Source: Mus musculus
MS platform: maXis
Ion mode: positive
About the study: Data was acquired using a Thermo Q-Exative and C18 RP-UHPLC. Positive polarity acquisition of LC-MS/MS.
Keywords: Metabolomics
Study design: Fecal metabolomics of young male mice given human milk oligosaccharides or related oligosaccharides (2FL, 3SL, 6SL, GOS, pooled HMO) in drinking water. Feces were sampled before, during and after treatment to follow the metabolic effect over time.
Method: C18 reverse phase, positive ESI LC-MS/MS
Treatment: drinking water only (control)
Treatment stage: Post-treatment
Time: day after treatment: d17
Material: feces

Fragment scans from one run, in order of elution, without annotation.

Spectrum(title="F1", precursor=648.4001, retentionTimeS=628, peaks=[(87.0386, 2), (115.0666, 2), (117.0847, 2), (157.0916, 1), (255.1334, 1), (291.2018, 1), (351.1967, 2), (380.2217, 4), (387.2111, 1), (389.2260, 4), (402.2256, 1), (409.2379, 3), (438.2591, 3), (447.2628, 3), (448.2649, 1), (467.2757, 3), (467.7687, 1), (496.2978, 3), (505.2973, 4), (525.3196, 1), (561.3224, 1), (563.3367, 2), (583.3491, 1), (621.3804, 2), (629.0471, 3), (629.3919, 2), (645.6219, 2), (645.8839, 1), (648.3998, 100)])

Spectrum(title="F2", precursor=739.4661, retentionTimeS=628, peaks=[(117.0844, 71), (151.0721, 47), (371.2159, 70), (374.1987, 56), (377.1832, 53), (380.2217, 38), (389.2223, 42), (403.2212, 43), (432.2400, 54), (432.7533, 39), (435.2307, 58), (438.2595, 46), (447.2633, 70), (461.2599, 67), (467.2831, 45), (490.2788, 63), (496.2964, 51), (505.2992, 57), (519.3015, 46), (548.3153, 59), (563.3367, 50), (621.3802, 56), (662.7341, 41), (663.4008, 39), (679.4138, 59), (692.0933, 45), (692.4210, 36), (692.7690, 40), (735.7753, 93), (736.1085, 100), (736.4447, 92), (736.7769, 39), (737.4587, 78)])

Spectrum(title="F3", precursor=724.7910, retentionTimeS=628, peaks=[(117.0828, 55), (351.2011, 26), (380.2193, 27), (381.2105, 28), (389.2277, 44), (395.2234, 31), (409.2383, 28), (438.2589, 35), (439.2497, 70), (439.7539, 25), (453.2620, 34), (468.2711, 42), (475.2740, 43), (489.2893, 26), (497.2940, 43), (497.7959, 28), (505.3054, 47), (511.3037, 27), (554.3396, 26), (584.3436, 25), (621.3802, 40), (623.3612, 27), (665.3982, 25), (677.4149, 100), (677.7482, 76), (678.0830, 46), (678.4123, 30), (679.4140, 41), (721.0975, 35), (721.4377, 45), (721.7698, 38), (722.0995, 31)])

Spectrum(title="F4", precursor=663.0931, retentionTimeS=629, peaks=[(117.0859, 1), (313.1842, 1), (373.2242, 1), (375.2219, 1), (380.2285, 1), (389.2376, 1), (402.2435, 1), (409.2501, 1), (431.2626, 1), (431.7659, 1), (433.2615, 1), (438.2678, 1), (438.7747, 1), (447.2760, 1), (460.2882, 1), (467.2894, 1), (467.7910, 1), (489.2971, 1), (491.3013, 1), (496.3084, 1), (505.3161, 1), (547.3341, 1), (549.3397, 1), (607.3768, 1), (663.0932, 100)])

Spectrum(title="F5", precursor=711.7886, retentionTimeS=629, peaks=[(117.0865, 1), (118.0943, 1), (289.1545, 1), (342.2072, 1), (402.2399, 2), (405.2296, 1), (417.2506, 1), (431.2647, 1), (446.2667, 2), (447.2756, 2), (453.2727, 1), (467.2883, 1), (475.2872, 1), (489.3046, 1), (496.3146, 1), (503.2954, 1), (504.2993, 1), (505.3196, 1), (511.3157, 1), (533.3239, 1), (563.3516, 1), (607.3824, 1), (637.3925, 1), (662.7546, 1), (663.0889, 2), (663.4241, 2), (663.7589, 1), (667.6557, 1), (679.4364, 1), (709.4663, 1), (710.2062, 1), (711.7892, 100)])

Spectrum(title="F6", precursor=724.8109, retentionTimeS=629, peaks=[(117.0858, 47), (186.1172, 52), (273.1764, 38), (380.2304, 35), (381.2211, 59), (389.2387, 50), (402.2411, 37), (410.2403, 70), (410.7425, 46), (438.2662, 58), (439.2566, 68), (439.7634, 36), (447.2770, 49), (467.2903, 59), (467.7937, 51), (468.2825, 46), (497.3034, 39), (497.8040, 36), (505.3198, 48), (507.2956, 39), (526.3190, 39), (554.8456, 39), (621.3968, 43), (677.4376, 100), (677.7674, 47), (678.1033, 58), (678.4318, 36), (681.4176, 43), (721.1261, 58), (721.4600, 35), (721.7900, 64), (722.1264, 57)])

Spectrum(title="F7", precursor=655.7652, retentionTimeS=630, peaks=[(117.0875, 44), (175.1255, 41), (255.1485, 27), (299.1739, 26), (344.2065, 37), (351.2103, 53), (364.2141, 25), (371.2255, 56), (373.2200, 31), (373.7261, 40), (375.2220, 45), (380.2328, 57), (380.7304, 28), (389.2383, 37), (402.2444, 49), (409.2509, 36), (431.2634, 47), (433.2609, 84), (438.2697, 78), (438.7727, 36), (447.2751, 69), (460.2833, 100), (461.2850, 26), (467.2914, 56), (467.7894, 26), (489.2988, 47), (491.3016, 33), (496.3127, 33), (505.3154, 36), (518.3246, 39), (525.3323, 29), (554.3461, 26), (576.3624, 26), (583.8685, 26), (653.1595, 29), (653.4079, 25)])

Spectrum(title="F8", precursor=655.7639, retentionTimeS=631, peaks=[(117.0868, 68), (179.1090, 35), (186.1151, 54), (233.1674, 47), (313.1849, 44), (322.6893, 36), (331.1955, 54), (351.2069, 38), (373.2251, 40), (375.2249, 81), (376.2186, 33), (380.2311, 60), (389.2351, 100), (402.2406, 71), (402.7449, 38), (409.2520, 65), (431.2615, 51), (431.7656, 33), (433.2600, 80), (435.2755, 35), (438.2693, 50), (438.7747, 35), (447.2742, 77), (460.2834, 66), (460.7856, 51), (467.2896, 59), (467.7929, 33), (489.3033, 85), (491.3009, 43), (496.3108, 43), (505.3135, 37), (525.3235, 59), (549.3425, 37), (563.3482, 33), (576.3580, 37), (653.4051, 40)])

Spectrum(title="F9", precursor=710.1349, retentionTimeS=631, peaks=[(117.0875, 24), (186.1153, 29), (330.1852, 22), (331.1963, 37), (380.2292, 27), (388.2272, 35), (389.2335, 40), (402.2427, 26), (405.2289, 30), (409.2461, 35), (417.2457, 23), (438.2675, 34), (446.2653, 42), (447.2745, 35), (463.2700, 27), (467.2892, 30), (475.2842, 48), (475.7878, 24), (482.2943, 22), (487.2978, 24), (504.3046, 28), (504.8138, 25), (505.3143, 27), (533.3243, 28), (563.3591, 29), (662.7559, 96), (663.0895, 100), (663.4279, 64), (663.7656, 24), (706.4391, 23), (706.7817, 24), (707.4455, 27)])

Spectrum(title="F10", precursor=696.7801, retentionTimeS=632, peaks=[(117.0875, 1), (186.1153, 1), (303.1676, 1), (373.2191, 1), (389.2342, 2), (409.2501, 1), (419.2438, 1), (438.2655, 1), (447.2706, 2), (453.2763, 1), (467.2939, 1), (482.2960, 1), (505.3139, 2), (511.3122, 1), (525.3275, 2), (621.3927, 2), (648.0815, 3), (648.4146, 6), (648.7495, 5), (649.0911, 2), (649.4198, 1), (651.4028, 2), (694.7761, 1), (696.7811, 100)])

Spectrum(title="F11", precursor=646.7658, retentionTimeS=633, peaks=[(117.0866, 37), (233.1642, 38), (371.2272, 34), (380.2301, 55), (380.7337, 40), (389.2361, 84), (409.2511, 80), (409.7515, 42), (438.2707, 48), (438.7723, 47), (447.2769, 84), (467.2919, 60), (467.7961, 29), (496.3108, 57), (505.3169, 100), (525.3269, 31), (554.3513, 26), (563.3568, 99), (564.3593, 28), (621.3976, 81), (622.3973, 38)])

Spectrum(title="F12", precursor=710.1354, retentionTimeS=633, peaks=[(117.0874, 36), (175.1271, 32), (331.1912, 32), (351.2089, 34), (380.2307, 29), (388.7353, 32), (389.2331, 69), (405.2333, 46), (409.2513, 33), (417.2494, 60), (438.2762, 35), (438.7747, 37), (446.2648, 70), (446.7679, 37), (447.2732, 50), (460.2890, 30), (467.2917, 45), (475.2869, 54), (475.7917, 52), (504.3044, 32), (505.3177, 45), (533.3267, 38), (562.3484, 28), (563.3559, 38), (591.3652, 34), (621.3933, 44), (637.3973, 38), (662.7578, 100), (663.0916, 92), (663.4280, 59), (679.4365, 55), (706.7730, 32), (707.1136, 49)])

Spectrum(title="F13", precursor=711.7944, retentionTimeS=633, peaks=[(117.0885, 1), (175.1277, 1), (347.1927, 1), (405.2306, 1), (409.2569, 1), (417.2516, 1), (446.2718, 2), (447.2795, 1), (453.2814, 1), (460.2881, 1), (475.2907, 1), (475.7930, 1), (496.3195, 1), (504.3100, 1), (505.3157, 1), (525.3362, 1), (533.3264, 1), (563.3646, 1), (579.3516, 1), (621.4019, 1), (648.4149, 1), (662.7609, 1), (679.4379, 1), (696.4376, 1), (711.7945, 100)])

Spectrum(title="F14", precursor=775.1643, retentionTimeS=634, peaks=[(157.1220, 1), (173.0932, 2), (177.1077, 1), (233.1715, 2), (343.1937, 1), (389.2419, 2), (403.2368, 2), (409.2446, 1), (432.2524, 2), (454.2690, 2), (460.7914, 1), (482.2993, 1), (490.2980, 2), (496.3092, 2), (505.3074, 2), (555.3406, 2), (593.3883, 2), (607.3830, 1), (621.4009, 2), (623.3618, 2), (681.4137, 2), (696.7820, 1), (697.1252, 2), (697.4609, 2), (711.4554, 2), (726.1248, 3), (726.4654, 8), (726.8029, 8), (727.1366, 3), (730.4645, 2), (739.4440, 2), (769.4299, 2), (772.4926, 1), (775.1660, 100)])

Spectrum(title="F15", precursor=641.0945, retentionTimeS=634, peaks=[(115.0728, 28), (117.0876, 48), (186.1165, 22), (233.1695, 24), (255.1484, 31), (313.1890, 22), (322.1951, 25), (331.1957, 26), (342.2138, 22), (342.7118, 27), (351.2129, 30), (351.7148, 25), (371.2301, 32), (380.2342, 67), (389.2407, 86), (390.2394, 29), (409.2530, 67), (409.7541, 42), (438.2739, 60), (438.7819, 49), (439.2736, 23), (447.2797, 71), (448.2861, 24), (467.2948, 100), (467.7946, 63), (487.3094, 23), (496.3160, 66), (496.8140, 32), (505.3190, 95), (525.3360, 25), (525.8362, 43), (554.3524, 31), (563.3633, 34), (564.3663, 22), (583.3685, 21), (621.3977, 23)])

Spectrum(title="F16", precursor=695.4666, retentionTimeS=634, peaks=[(117.0875, 33), (175.1288, 17), (361.2099, 33), (366.2169, 17), (380.2323, 18), (389.2381, 28), (409.2547, 20), (419.2469, 20), (424.2614, 19), (438.2742, 19), (438.7764, 18), (447.2789, 23), (453.2777, 26), (477.2884, 18), (482.2993, 26), (496.3120, 15), (511.3181, 24), (540.3404, 18), (563.3580, 20), (621.3959, 18), (648.0848, 81), (648.4199, 100), (648.7541, 76), (649.0915, 18), (651.4125, 18), (679.4413, 18), (692.4492, 21)])

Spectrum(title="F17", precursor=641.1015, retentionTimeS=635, peaks=[(117.0883, 49), (175.1296, 51), (186.1201, 37), (233.1685, 23), (255.1567, 31), (313.1903, 51), (331.2038, 33), (342.7155, 23), (351.2150, 38), (351.7165, 34), (371.2307, 36), (380.2376, 88), (389.2428, 81), (390.2445, 26), (400.2569, 25), (409.2586, 63), (409.7575, 48), (438.2776, 91), (438.7805, 38), (447.2852, 100), (448.2898, 31), (467.3010, 46), (467.7997, 59), (468.2910, 22), (496.3212, 45), (496.8208, 32), (503.3105, 22), (505.3265, 39), (525.3387, 46), (525.8386, 35), (545.3506, 33), (554.3619, 23), (554.8588, 23), (563.3624, 35), (603.3981, 23), (621.4076, 35)])

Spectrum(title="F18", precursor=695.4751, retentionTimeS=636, peaks=[(157.1164, 23), (337.1983, 27), (361.2137, 31), (366.2274, 29), (380.2346, 28), (389.2450, 29), (395.2461, 23), (409.2587, 36), (409.7567, 23), (419.2553, 45), (420.2588, 24), (424.2633, 45), (438.2805, 34), (447.2867, 35), (453.2884, 29), (453.7840, 27), (467.3033, 26), (477.2931, 28), (482.3064, 43), (496.8214, 23), (505.3273, 30), (535.3342, 31), (540.3451, 26), (563.3712, 34), (621.4077, 42), (648.0939, 100), (648.4267, 98), (648.7610, 81), (651.4199, 26), (679.4457, 29), (693.1970, 24), (693.4462, 40)])

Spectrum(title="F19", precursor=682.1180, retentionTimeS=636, peaks=[(99.0847, 2), (108.0838, 2), (115.0727, 4), (117.0899, 2), (215.1561, 1), (233.1734, 2), (344.2107, 2), (375.2310, 2), (400.2491, 2), (409.2597, 2), (419.2484, 2), (431.2698, 3), (433.2667, 3), (438.2742, 2), (438.7749, 1), (447.2845, 4), (460.2911, 3), (466.7941, 2), (467.3005, 2), (489.8045, 2), (491.3097, 2), (505.3238, 2), (506.3291, 2), (547.3490, 2), (607.3912, 2), (662.7647, 3), (663.1041, 2), (665.4223, 2), (667.6940, 1), (678.4474, 2), (678.6919, 3), (678.9319, 1), (679.1183, 2), (679.6786, 2), (680.4474, 2), (682.1167, 100)])

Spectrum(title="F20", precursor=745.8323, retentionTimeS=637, peaks=[(115.0783, 2), (175.1327, 2), (357.2227, 2), (409.2640, 3), (410.2557, 2), (424.2669, 3), (446.2800, 2), (475.2989, 2), (482.3122, 3), (487.3260, 2), (489.3153, 2), (511.8321, 2), (535.3457, 2), (540.3502, 3), (562.3749, 2), (603.3925, 2), (612.9016, 2), (651.4257, 2), (682.1238, 2), (691.0065, 2), (696.7980, 8), (696.9476, 2), (697.1331, 14), (697.4678, 13), (697.8046, 6), (698.1371, 2), (703.9519, 2), (709.4641, 2), (726.1461, 3), (726.4841, 4), (739.4902, 2), (741.8171, 2), (743.5031, 2), (745.8328, 100)])

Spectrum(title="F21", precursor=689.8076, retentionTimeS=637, peaks=[(117.0896, 52), (205.1394, 49), (313.1972, 36), (337.2103, 36), (344.2140, 30), (351.2234, 59), (361.2171, 44), (380.2432, 44), (389.2467, 34), (395.2498, 87), (395.7476, 30), (409.2622, 100), (419.2560, 53), (424.2686, 66), (424.7723, 35), (431.2739, 33), (438.2831, 38), (439.7912, 29), (447.2917, 45), (453.2896, 67), (467.3068, 45), (477.2990, 34), (482.3123, 55), (482.8120, 41), (505.3297, 31), (511.3299, 48), (511.8357, 31), (535.3373, 29), (540.3493, 35), (627.4211, 30), (648.1009, 63), (648.4385, 94), (667.4475, 40), (679.4507, 32), (687.7825, 31), (687.9598, 30)])

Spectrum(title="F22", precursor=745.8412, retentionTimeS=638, peaks=[(99.0821, 1), (117.0908, 2), (186.1227, 1), (194.1200, 1), (373.2355, 1), (389.2537, 1), (395.2518, 1), (410.2534, 2), (410.7631, 1), (433.2885, 1), (446.2847, 1), (447.2968, 1), (460.8025, 1), (466.3075, 1), (467.3162, 2), (475.3054, 1), (496.3372, 1), (496.8381, 1), (497.3313, 2), (535.3471, 1), (555.3672, 1), (637.4141, 1), (651.4319, 1), (682.1352, 2), (696.8085, 6), (697.1403, 6), (697.4735, 10), (697.8088, 6), (698.1507, 2), (698.4752, 1), (745.8417, 100)])

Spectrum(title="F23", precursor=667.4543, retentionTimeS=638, peaks=[(117.0915, 2), (137.1066, 2), (157.1232, 2), (158.9636, 2), (175.1357, 2), (226.9538, 2), (313.1971, 2), (331.2133, 2), (351.2281, 2), (371.2381, 2), (409.2689, 3), (429.2847, 2), (438.2890, 3), (438.7881, 3), (447.2937, 4), (496.3347, 3), (525.8514, 2), (563.3773, 2), (574.3793, 2), (612.9200, 2), (621.4199, 2), (648.1106, 13), (648.4459, 9), (648.7794, 7), (649.1246, 2), (664.1072, 2), (664.4484, 3), (667.4570, 100)])

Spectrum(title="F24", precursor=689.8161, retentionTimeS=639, peaks=[(115.0767, 54), (175.1341, 39), (351.2252, 39), (366.2325, 47), (395.2557, 60), (402.7625, 35), (408.2584, 35), (409.2613, 45), (419.2626, 57), (424.2741, 100), (433.2785, 43), (438.2907, 59), (439.2917, 48), (447.2997, 60), (453.2971, 48), (460.3015, 42), (467.3070, 35), (467.8184, 45), (489.3210, 54), (496.3293, 38), (496.8423, 39), (505.3311, 50), (525.3508, 40), (554.8792, 35), (563.3826, 42), (648.1068, 65), (648.4463, 50), (648.7786, 37), (651.4332, 46), (667.4563, 78), (667.7898, 39), (668.1284, 49), (668.4632, 47), (687.4588, 40), (687.7939, 36), (688.1301, 42)])

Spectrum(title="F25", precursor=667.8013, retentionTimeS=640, peaks=[(108.0896, 1), (117.0935, 1), (158.9666, 2), (331.2139, 2), (351.2274, 1), (371.2458, 1), (380.2529, 4), (389.2564, 3), (409.2767, 4), (437.2872, 2), (438.2900, 2), (438.8003, 2), (447.3018, 3), (448.3064, 1), (467.3153, 3), (496.3377, 2), (505.3420, 1), (525.3616, 1), (554.3737, 2), (583.3975, 1), (621.4305, 2), (642.8435, 1), (648.1180, 2), (648.4541, 3), (648.7853, 1), (663.4647, 1), (667.8011, 100)])

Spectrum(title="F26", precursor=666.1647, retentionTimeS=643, peaks=[(117.0961, 37), (175.1405, 27), (313.2083, 28), (331.2210, 38), (351.2417, 29), (371.2549, 34), (380.2603, 46), (380.7631, 25), (389.2685, 48), (409.2827, 66), (409.7845, 32), (438.3063, 80), (438.8037, 30), (439.3061, 28), (447.3138, 78), (448.3140, 30), (467.3324, 60), (467.8313, 41), (496.3488, 51), (496.8583, 35), (505.3559, 100), (506.3594, 25), (525.3710, 26), (563.3994, 38), (583.4160, 35), (621.4437, 51), (622.4476, 27), (663.1417, 27), (663.4720, 26)])

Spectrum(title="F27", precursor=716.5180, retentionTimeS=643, peaks=[(99.0865, 2), (115.0798, 3), (117.0943, 3), (157.1345, 2), (344.2374, 2), (366.2481, 2), (371.2513, 2), (424.2918, 2), (424.7948, 2), (438.3083, 2), (447.3108, 2), (453.3099, 2), (467.3293, 2), (467.8220, 3), (667.4835, 7), (667.8148, 7), (668.1498, 10), (668.4862, 10), (668.8240, 3), (669.1563, 2), (679.5009, 3), (681.9698, 2), (696.8264, 6), (697.1701, 2), (713.5251, 2), (713.5725, 2), (713.7068, 2), (716.5178, 100)])

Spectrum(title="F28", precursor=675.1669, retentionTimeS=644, peaks=[(117.0954, 88), (266.1834, 42), (306.2066, 48), (331.2217, 47), (342.2323, 40), (351.2377, 53), (371.2582, 43), (373.2517, 100), (373.7561, 58), (374.2500, 43), (375.2505, 53), (380.2616, 88), (380.7623, 61), (389.2677, 89), (402.2739, 55), (409.2803, 96), (431.3004, 83), (431.7962, 43), (433.2951, 77), (438.3092, 89), (438.8072, 62), (447.3070, 42), (460.3212, 99), (460.8207, 58), (467.3291, 72), (489.3406, 74), (489.8372, 67), (505.3581, 68), (518.3674, 53), (525.3748, 70), (547.8945, 52), (549.3750, 55), (563.4026, 50), (671.7281, 56), (673.1542, 51), (673.4734, 47)])

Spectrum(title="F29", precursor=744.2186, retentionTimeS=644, peaks=[(313.2080, 57), (352.2294, 65), (371.2534, 46), (380.2590, 47), (409.2801, 52), (410.2756, 62), (410.7795, 65), (438.3065, 63), (439.2992, 85), (439.7932, 77), (446.3044, 49), (447.3137, 59), (467.3269, 60), (468.3172, 92), (468.8169, 46), (497.3403, 77), (497.8488, 65), (562.3911, 53), (563.4029, 86), (584.4062, 75), (621.4421, 46), (667.4819, 47), (667.8114, 52), (682.2327, 44), (696.8361, 66), (697.1718, 55), (697.4973, 84), (721.5239, 69), (739.5117, 76), (740.5168, 100), (740.8635, 76), (741.1923, 82), (741.5258, 84)])

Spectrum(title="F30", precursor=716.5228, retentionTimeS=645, peaks=[(99.0836, 1), (108.0897, 1), (175.1398, 1), (351.2431, 1), (395.7650, 1), (409.7917, 1), (419.2802, 1), (438.3031, 2), (447.3098, 2), (453.3129, 1), (467.3307, 1), (477.3271, 1), (482.3387, 2), (482.8411, 1), (496.3500, 1), (505.3628, 1), (511.3582, 1), (569.9120, 1), (622.4589, 1), (667.4869, 3), (667.8213, 7), (668.1593, 6), (668.4896, 2), (679.5024, 1), (682.4849, 1), (696.8458, 1), (709.5034, 1), (713.5134, 1), (716.5232, 100)])

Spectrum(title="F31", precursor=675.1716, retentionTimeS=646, peaks=[(157.1142, 45), (175.1396, 51), (179.1266, 45), (219.1737, 41), (331.2233, 69), (371.2614, 50), (373.2567, 39), (375.2508, 57), (380.2669, 76), (380.7704, 51), (389.2682, 76), (402.2827, 69), (409.2883, 94), (430.3096, 44), (431.2951, 46), (433.2940, 77), (438.3032, 78), (460.3228, 53), (467.3305, 100), (467.8285, 66), (488.3312, 40), (489.3422, 47), (489.8476, 79), (491.3376, 63), (496.3526, 98), (505.3609, 67), (518.3704, 52), (525.3739, 87), (563.4097, 54), (621.4425, 41), (660.2170, 44), (671.4742, 49), (671.7195, 42), (672.2483, 45), (673.1423, 54), (673.4838, 67)])

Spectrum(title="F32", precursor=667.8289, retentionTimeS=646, peaks=[(313.2161, 1), (380.2667, 1), (380.7702, 1), (389.2740, 2), (409.2921, 1), (409.7911, 1), (438.3113, 1), (438.8136, 1), (447.3181, 2), (448.3221, 1), (467.3352, 2), (467.8376, 1), (496.3573, 1), (496.8607, 1), (505.3632, 1), (506.3678, 1), (525.3797, 1), (525.8841, 1), (563.4083, 1), (621.4570, 1), (667.8293, 100)])

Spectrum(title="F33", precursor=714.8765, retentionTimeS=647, peaks=[(351.2494, 10), (361.2378, 11), (395.2728, 14), (409.2917, 19), (419.2845, 29), (424.2970, 16), (424.7950, 15), (437.3043, 9), (447.3180, 17), (477.3285, 10), (482.3415, 13), (496.8647, 9), (505.3620, 13), (511.3648, 19), (511.8661, 10), (540.3862, 15), (554.4016, 10), (593.4205, 12), (621.4571, 10), (651.4643, 13), (667.4907, 100), (667.8277, 98), (668.1622, 71), (668.4961, 29), (668.8251, 21), (711.5200, 11), (711.8557, 12), (712.1956, 11)])

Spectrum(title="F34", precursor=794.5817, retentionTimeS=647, peaks=[(117.0978, 3), (144.0838, 3), (157.1305, 5), (338.2333, 3), (411.8208, 3), (425.7819, 2), (432.2854, 3), (433.2942, 3), (460.3116, 3), (483.3291, 3), (512.3544, 3), (563.4042, 4), (619.9669, 2), (649.2018, 3), (649.9771, 2), (667.4897, 5), (667.8156, 5), (668.5073, 4), (681.7187, 2), (682.4920, 4), (716.1893, 4), (717.1794, 4), (721.4128, 2), (730.8144, 3), (731.1993, 5), (745.5469, 5), (745.8766, 6), (746.2178, 4), (747.2032, 3), (750.3282, 2), (750.8619, 4), (779.8950, 3), (794.5844, 100)])

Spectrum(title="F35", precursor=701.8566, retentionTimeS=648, peaks=[(115.0839, 2), (117.0984, 4), (255.1747, 2), (342.2430, 3), (373.2620, 2), (380.2683, 2), (389.2737, 2), (402.2804, 2), (409.2957, 2), (429.3058, 4), (433.3143, 3), (437.3036, 2), (438.3087, 4), (447.3181, 2), (491.3676, 2), (497.3588, 2), (525.8879, 3), (547.3977, 3), (563.4152, 3), (622.4720, 2), (661.4847, 2), (665.4931, 2), (679.5062, 2), (682.1693, 7), (682.2203, 3), (682.5089, 6), (682.8377, 3), (683.1814, 3), (696.0405, 2), (698.5106, 3), (701.8549, 100)])

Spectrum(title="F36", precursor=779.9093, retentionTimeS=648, peaks=[(81.0758, 3), (157.1302, 2), (177.1228, 2), (191.1460, 2), (389.2767, 2), (405.2737, 2), (409.2921, 2), (435.2855, 2), (438.3191, 2), (439.3179, 2), (446.8130, 2), (490.3322, 2), (497.8511, 2), (504.3686, 2), (518.8770, 2), (519.3633, 2), (521.3580, 3), (577.4285, 2), (605.4462, 2), (660.2391, 2), (667.4984, 5), (667.8315, 5), (668.1646, 4), (668.4827, 2), (706.0944, 2), (716.2100, 2), (716.5321, 2), (725.5101, 2), (730.8702, 7), (731.2147, 16), (731.4598, 2), (731.5385, 8), (731.8752, 5), (732.2101, 4), (767.5636, 2), (779.9097, 100)])

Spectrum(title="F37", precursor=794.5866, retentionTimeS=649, peaks=[(173.1043, 4), (177.1250, 3), (214.8174, 2), (233.1929, 3), (280.1548, 2), (313.2138, 3), (322.2235, 3), (358.2503, 3), (366.2452, 3), (409.2946, 4), (425.7857, 3), (433.3051, 3), (438.3164, 3), (460.3390, 3), (468.3380, 3), (491.3474, 2), (496.8535, 3), (525.8879, 2), (526.3804, 4), (599.9291, 2), (621.4600, 3), (628.4489, 3), (657.9627, 2), (667.8274, 5), (668.1540, 3), (679.5138, 2), (682.8417, 3), (707.7752, 2), (716.2009, 3), (716.5267, 5), (730.8785, 7), (731.2077, 2), (731.5452, 2), (745.5516, 3), (746.2207, 4), (794.5873, 100)])

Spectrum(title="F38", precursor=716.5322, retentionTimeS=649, peaks=[(117.0983, 1), (259.1862, 1), (313.2198, 1), (351.2485, 1), (361.2408, 1), (389.2724, 1), (395.2754, 1), (419.2855, 1), (424.2979, 1), (438.3167, 1), (447.3195, 1), (467.3383, 1), (467.8362, 1), (477.3285, 1), (482.3439, 1), (482.8414, 1), (496.3560, 1), (505.3684, 1), (511.3699, 1), (540.8912, 1), (563.4127, 1), (621.4555, 1), (651.4738, 1), (667.4921, 2), (667.8262, 3), (668.1639, 2), (668.5015, 1), (668.8263, 1), (679.5031, 1), (709.5148, 1), (716.5332, 100)])

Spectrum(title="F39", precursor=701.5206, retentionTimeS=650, peaks=[(157.1093, 2), (157.1303, 3), (158.9752, 2), (208.1489, 2), (344.2346, 2), (373.7607, 2), (429.3087, 2), (431.3089, 2), (438.8121, 2), (447.3182, 2), (460.3298, 2), (467.3374, 3), (489.3518, 2), (491.3512, 2), (496.3574, 2), (525.8851, 2), (547.3966, 2), (563.4091, 3), (621.4591, 2), (679.5120, 3), (682.1835, 2), (697.1313, 2), (701.5205, 100)])

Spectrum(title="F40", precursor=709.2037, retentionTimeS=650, peaks=[(117.0979, 36), (303.1964, 25), (308.2094, 23), (342.2381, 26), (351.2435, 25), (357.2444, 31), (366.2602, 25), (380.2709, 27), (389.2692, 21), (395.2793, 56), (402.2834, 37), (403.2696, 23), (409.2872, 25), (409.7960, 21), (419.2869, 30), (424.3039, 26), (424.8016, 25), (433.2994, 25), (438.3116, 30), (447.3209, 27), (453.3179, 24), (453.8213, 25), (467.3365, 21), (477.3342, 20), (482.3445, 41), (496.3586, 29), (505.3614, 26), (511.3674, 29), (525.3807, 35), (539.3718, 25), (577.4137, 21), (598.4343, 30), (667.4985, 100), (667.8273, 61), (668.1651, 64), (707.5177, 25)])
